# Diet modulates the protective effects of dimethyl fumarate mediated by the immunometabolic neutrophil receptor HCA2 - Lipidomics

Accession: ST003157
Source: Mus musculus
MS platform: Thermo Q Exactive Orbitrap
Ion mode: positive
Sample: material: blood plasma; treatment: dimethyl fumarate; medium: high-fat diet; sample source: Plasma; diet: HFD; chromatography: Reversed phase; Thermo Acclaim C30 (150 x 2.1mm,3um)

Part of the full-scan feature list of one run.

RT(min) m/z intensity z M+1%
6.41 899.266 3.1e5 3 163
6.41 1143.712 3.1e5 1 80
6.41 1380.764 2.3e5 1 81
6.44 691.539 8.9e5 1 40
6.44 928.952 6.5e5 3 87
6.44 914.611 4.4e5 - -
6.44 913.941 3.8e5 1 78
6.44 944.297 3.8e5 1 64
6.44 944.634 3.1e5 3 127
6.44 884.590 2.6e5 1 82
6.44 713.521 2.4e5 1 50
6.44 900.607 1.6e5 - -
6.44 747.180 1.5e5 3 99
6.46 885.259 2.7e5 - -
6.49 687.544 2.8e5 1 50
6.49 626.216 2.4e5 1 61
6.49 856.514 1.6e5 1 50
6.51 576.466 1.2e6 1 35
6.51 620.430 8.1e5 1 35
6.51 914.277 5.4e5 1 36
6.51 598.448 4.8e5 1 36
6.51 558.456 2.1e5 1 32
6.51 688.418 2.0e5 1 44
6.51 620.466 1.8e5 1 47
6.51 756.406 1.7e5 1 36
6.54 900.270 2.3e5 - -
6.56 592.471 1.1e6 1 36
6.56 915.620 2.1e5 - -
6.56 843.659 1.8e5 1 48
6.58 869.915 1.7e5 3 165
6.58 614.453 1.6e5 1 43
6.61 594.450 2.9e6 1 33
6.61 884.925 3.4e5 1 31
6.61 597.488 3.0e5 1 39
6.61 567.438 2.5e5 1 37
6.61 812.546 2.0e5 1 48
6.61 817.499 1.8e5 - -
6.61 717.829 1.6e5 3 116
6.63 828.554 3.6e6 1 53
6.63 616.432 5.9e5 1 33
6.63 850.537 5.0e5 - -
6.63 839.482 1.5e5 1 59
6.66 717.555 1.9e6 1 43
6.66 739.537 5.4e5 1 46
6.66 562.483 1.5e5 1 39
6.70 566.454 1.6e6 1 30
6.70 620.492 3.5e5 - -
6.70 824.521 2.8e5 1 51
6.70 588.436 2.6e5 1 37
6.73 447.344 3.9e5 1 33
6.73 1261.764 3.0e5 1 67
6.73 1283.745 1.8e5 1 61
6.73 1446.810 1.5e5 1 75
6.76 728.522 2.9e6 1 43
6.76 878.569 9.1e5 1 67
6.76 469.329 6.6e5 1 31
6.79 750.505 4.2e5 1 50
6.79 832.512 4.0e5 1 63
6.79 821.896 2.3e5 - -
6.79 855.499 1.8e5 - -
6.79 693.527 1.7e5 1 50
6.79 647.504 1.7e5 1 44
6.79 844.604 1.7e5 1 59
6.82 573.487 2.4e5 1 43
6.84 806.885 3.2e5 3 90
6.84 821.227 2.0e5 - -
6.86 824.578 1.4e6 1 53
6.86 817.642 5.0e5 1 50
6.86 802.593 4.5e5 1 54
6.86 618.485 1.6e5 1 43
6.90 772.548 4.6e6 1 44
6.90 623.502 1.3e6 1 44
6.90 794.530 1.1e6 1 49
6.90 765.512 9.6e5 1 30
6.90 469.364 9.0e5 1 31
6.90 512.467 6.6e5 1 34
6.90 905.514 4.7e5 1 44
6.90 901.561 4.4e5 1 35
6.90 846.561 4.3e5 1 57
6.90 833.500 2.9e5 1 33
6.90 713.498 2.9e5 1 46
6.90 901.489 2.7e5 - -
6.90 979.671 2.5e5 2 129
6.90 1001.686 2.5e5 2 88
6.90 883.529 2.2e5 - -
6.90 793.497 2.1e5 - -
6.90 969.474 1.9e5 1 46
6.90 915.740 1.9e5 - -
6.90 862.559 1.9e5 1 43
6.93 697.524 9.6e6 1 41
6.93 800.518 4.1e6 1 50
6.93 868.506 7.2e5 1 57
6.93 638.450 3.4e5 1 34
6.93 808.584 3.2e5 1 55
6.93 816.492 2.7e5 - -
6.93 657.532 2.2e5 - -
6.93 675.483 2.0e5 - -
6.93 755.484 1.8e5 - -
6.93 792.880 1.6e5 3 72
6.97 1474.839 5.5e5 1 94
6.97 1496.822 4.2e5 1 76
6.97 1491.862 3.4e5 - -
6.97 844.545 2.1e5 1 65
6.97 936.497 1.6e5 - -
7.00 1215.765 2.6e6 1 74
7.00 1231.739 1.5e6 1 84
7.00 822.561 1.1e6 1 55
7.00 783.592 5.6e5 1 52
7.00 788.545 3.9e5 1 53
7.00 777.869 3.3e5 - -
7.00 811.531 2.3e5 - -
7.00 480.276 2.1e5 - -
7.00 1493.872 1.8e5 - -
7.00 817.553 1.5e5 - -
7.03 608.463 3.8e6 1 39
7.03 1210.810 3.7e6 1 83
7.03 678.505 3.4e6 1 39
7.03 630.445 1.0e6 1 39
7.03 719.872 9.6e5 2 74
7.03 742.535 6.7e5 - -
7.03 521.379 6.1e5 - -
7.03 1484.743 5.5e5 - -
7.03 777.200 5.1e5 - -
7.03 748.547 4.7e5 - -
7.03 1122.145 4.6e5 - -
7.03 1252.833 3.6e5 - -
7.03 957.656 3.4e5 2 119
7.06 1394.773 9.3e6 1 67
7.06 1389.818 6.3e6 1 77
7.06 894.520 2.3e6 1 51
7.06 944.536 1.8e6 1 54
7.06 599.501 1.7e6 1 59
7.06 1416.753 1.5e6 1 83
7.06 842.507 1.1e6 1 54
7.06 892.522 9.7e5 1 48
7.06 804.473 7.3e5 - -
7.06 700.487 6.2e5 - -
7.06 1354.781 5.7e5 1 76
7.06 881.514 5.0e5 1 55
7.06 851.538 4.1e5 - -
7.06 804.614 4.0e5 - -
7.06 962.507 3.8e5 1 55
7.06 863.599 3.3e5 - -
7.06 1012.524 3.3e5 - -
7.06 903.494 3.3e5 - -
7.06 935.644 2.5e5 2 102
7.06 1226.806 2.3e5 - -
7.06 815.535 2.0e5 - -
7.11 705.552 4.1e6 1 49
7.11 798.562 3.4e6 1 45
7.11 829.553 1.6e6 - -
7.11 739.512 1.5e6 1 41
7.11 1527.082 1.0e6 1 84
7.11 727.534 1.0e6 - -
7.11 701.493 8.9e5 - -
7.11 820.544 8.7e5 1 52
7.11 808.561 7.0e5 - -
7.11 494.564 6.9e5 - -
7.11 1425.092 6.5e5 - -
7.11 1578.101 6.1e5 - -
7.11 762.526 5.2e5 3 126
7.11 850.534 4.2e5 - -
7.11 1630.076 4.2e5 1 98
7.11 808.514 3.1e5 1 56
7.11 701.639 3.0e5 - -
7.11 1112.754 2.7e5 - -
7.11 767.540 2.6e5 - -
7.11 1030.494 2.0e5 - -
7.11 884.491 2.0e5 1 85
7.11 908.538 1.8e5 - -
7.11 783.499 1.8e5 - -
7.11 743.569 1.7e5 - -
7.17 791.526 2.4e6 1 25
7.17 874.555 1.8e6 1 64
7.17 664.466 8.9e5 1 41
7.17 747.848 8.1e5 3 105
7.17 683.546 7.8e5 1 45
7.17 859.515 6.7e5 1 47
7.17 719.567 6.1e5 - -
7.17 1503.083 5.9e5 - -
7.17 927.501 5.7e5 1 54
7.17 1505.095 5.4e5 - -
7.17 995.489 4.4e5 1 36
7.17 777.581 4.1e5 - -
7.17 897.537 4.0e5 - -
7.17 936.607 2.2e5 - -
7.21 704.520 5.3e6 1 41
7.21 726.502 1.1e6 1 44
7.21 634.479 1.0e6 1 40
7.21 1169.712 7.2e5 1 72
7.21 1430.832 6.0e5 1 90
7.21 733.174 5.8e5 1 41
7.21 1452.812 4.5e5 - -
7.21 647.502 4.4e5 - -
7.21 1477.067 4.1e5 - -
7.21 1191.695 3.3e5 - -
7.21 656.461 3.0e5 - -
7.21 796.582 2.7e5 - -
7.21 1091.744 2.5e5 - -
7.26 844.505 2.6e6 1 50
